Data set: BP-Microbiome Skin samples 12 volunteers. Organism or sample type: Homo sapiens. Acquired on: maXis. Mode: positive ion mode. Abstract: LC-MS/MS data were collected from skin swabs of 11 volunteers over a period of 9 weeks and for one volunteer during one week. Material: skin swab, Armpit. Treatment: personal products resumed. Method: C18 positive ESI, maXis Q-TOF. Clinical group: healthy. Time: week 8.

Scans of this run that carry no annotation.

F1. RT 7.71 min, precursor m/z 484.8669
80.061 ; intensité 50 | 89.060 ; intensité 100 | 135.093 ; intensité 47 | 177.112 ; intensité 49 | 177.136 ; intensité 50 | 211.246 ; intensité 61 | 306.264 ; intensité 52 | 343.779 ; intensité 61 | 362.217 ; intensité 51 | 362.719 ; intensité 52 | 370.735 ; intensité 47 | 475.860 ; intensité 100 | 476.376 ; intensité 96 | 478.341 ; intensité 67

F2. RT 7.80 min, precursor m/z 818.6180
89.059 ; intensité 14 | 108.093 ; intensité 19 | 136.118 ; intensité 13 | 185.071 ; intensité 13 | 211.252 ; intensité 18 | 255.100 ; intensité 14 | 259.952 ; intensité 17 | 291.213 ; intensité 17 | 545.917 ; intensité 14 | 652.591 ; intensité 18 | 773.432 ; intensité 14 | 797.730 ; intensité 16 | 801.584 ; intensité 14 | 818.618 ; intensité 100

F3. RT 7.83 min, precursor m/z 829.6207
101.095 ; intensité 32 | 115.111 ; intensité 71 | 117.090 ; intensité 30 | 173.153 ; intensité 100 | 174.160 ; intensité 25 | 175.132 ; intensité 21 | 189.147 ; intensité 18 | 231.195 ; intensité 72 | 232.197 ; intensité 24 | 249.206 ; intensité 24 | 289.235 ; intensité 28 | 825.566 ; intensité 18 | 825.953 ; intensité 28 | 829.631 ; intensité 35

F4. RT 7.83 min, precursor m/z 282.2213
82.942 ; intensité 18 | 139.955 ; intensité 18 | 143.079 ; intensité 17 | 203.199 ; intensité 2 | 210.129 ; intensité 26 | 213.877 ; intensité 20 | 215.068 ; intensité 20 | 217.973 ; intensité 2 | 224.051 ; intensité 14 | 239.072 ; intensité 17 | 241.812 ; intensité 22 | 265.250 ; intensité 18 | 282.222 ; intensité 100

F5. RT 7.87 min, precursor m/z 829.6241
101.096 ; intensité 11 | 115.111 ; intensité 69 | 117.092 ; intensité 29 | 173.154 ; intensité 100 | 174.155 ; intensité 10 | 175.133 ; intensité 17 | 191.165 ; intensité 6 | 231.196 ; intensité 56 | 233.175 ; intensité 9 | 289.238 ; intensité 22 | 347.281 ; intensité 9 | 365.283 ; intensité 6 | 367.268 ; intensité 6 | 829.622 ; intensité 17

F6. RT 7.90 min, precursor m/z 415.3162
99.079 ; intensité 33 | 109.106 ; intensité 23 | 115.073 ; intensité 25 | 115.110 ; intensité 72 | 115.135 ; intensité 25 | 117.091 ; intensité 100 | 118.092 ; intensité 27 | 158.114 ; intensité 29 | 173.159 ; intensité 32 | 173.184 ; intensité 23 | 175.134 ; intensité 93 | 233.174 ; intensité 26 | 345.247 ; intensité 24 | 413.325 ; intensité 28

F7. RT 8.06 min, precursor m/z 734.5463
115.112 ; intensité 86 | 117.091 ; intensité 100 | 137.101 ; intensité 40 | 151.163 ; intensité 38 | 157.121 ; intensité 34 | 173.154 ; intensité 83 | 175.131 ; intensité 60 | 281.135 ; intensité 40 | 291.217 ; intensité 45 | 308.226 ; intensité 39 | 346.789 ; intensité 34 | 407.301 ; intensité 34 | 732.608 ; intensité 39 | 732.783 ; intensité 35

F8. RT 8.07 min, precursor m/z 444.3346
85.103 ; intensité 37 | 108.085 ; intensité 35 | 115.110 ; intensité 39 | 117.092 ; intensité 100 | 117.116 ; intensité 32 | 118.097 ; intensité 41 | 143.065 ; intensité 37 | 159.147 ; intensité 36 | 175.132 ; intensité 49 | 177.136 ; intensité 34 | 185.011 ; intensité 32 | 215.109 ; intensité 37 | 233.174 ; intensité 56 | 442.363 ; intensité 34

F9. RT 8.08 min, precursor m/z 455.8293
81.032 ; intensité 23 | 101.094 ; intensité 26 | 115.112 ; intensité 100 | 117.090 ; intensité 40 | 118.112 ; intensité 12 | 173.153 ; intensité 76 | 174.158 ; intensité 14 | 175.133 ; intensité 31 | 214.154 ; intensité 16 | 231.200 ; intensité 12 | 233.172 ; intensité 33 | 234.209 ; intensité 12 | 291.219 ; intensité 17 | 445.313 ; intensité 12

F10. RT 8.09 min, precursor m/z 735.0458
82.944 ; intensité 25 | 96.052 ; intensité 26 | 101.099 ; intensité 24 | 115.076 ; intensité 25 | 115.112 ; intensité 84 | 117.090 ; intensité 91 | 173.152 ; intensité 54 | 175.131 ; intensité 38 | 180.932 ; intensité 26 | 187.847 ; intensité 27 | 231.195 ; intensité 60 | 233.176 ; intensité 100 | 482.378 ; intensité 31 | 639.439 ; intensité 29

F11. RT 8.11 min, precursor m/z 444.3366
108.081 ; intensité 12 | 115.079 ; intensité 12 | 115.112 ; intensité 22 | 116.113 ; intensité 10 | 117.091 ; intensité 100 | 118.095 ; intensité 10 | 153.134 ; intensité 12 | 173.122 ; intensité 9 | 174.138 ; intensité 10 | 175.134 ; intensité 58 | 233.173 ; intensité 45 | 350.282 ; intensité 10 | 380.790 ; intensité 10 | 442.318 ; intensité 14

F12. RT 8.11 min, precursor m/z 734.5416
101.099 ; intensité 72 | 115.113 ; intensité 94 | 117.090 ; intensité 95 | 173.114 ; intensité 35 | 173.152 ; intensité 100 | 175.131 ; intensité 54 | 204.150 ; intensité 36 | 233.174 ; intensité 96 | 270.217 ; intensité 41 | 308.273 ; intensité 38 | 328.238 ; intensité 35 | 349.255 ; intensité 35 | 621.441 ; intensité 35 | 713.533 ; intensité 37
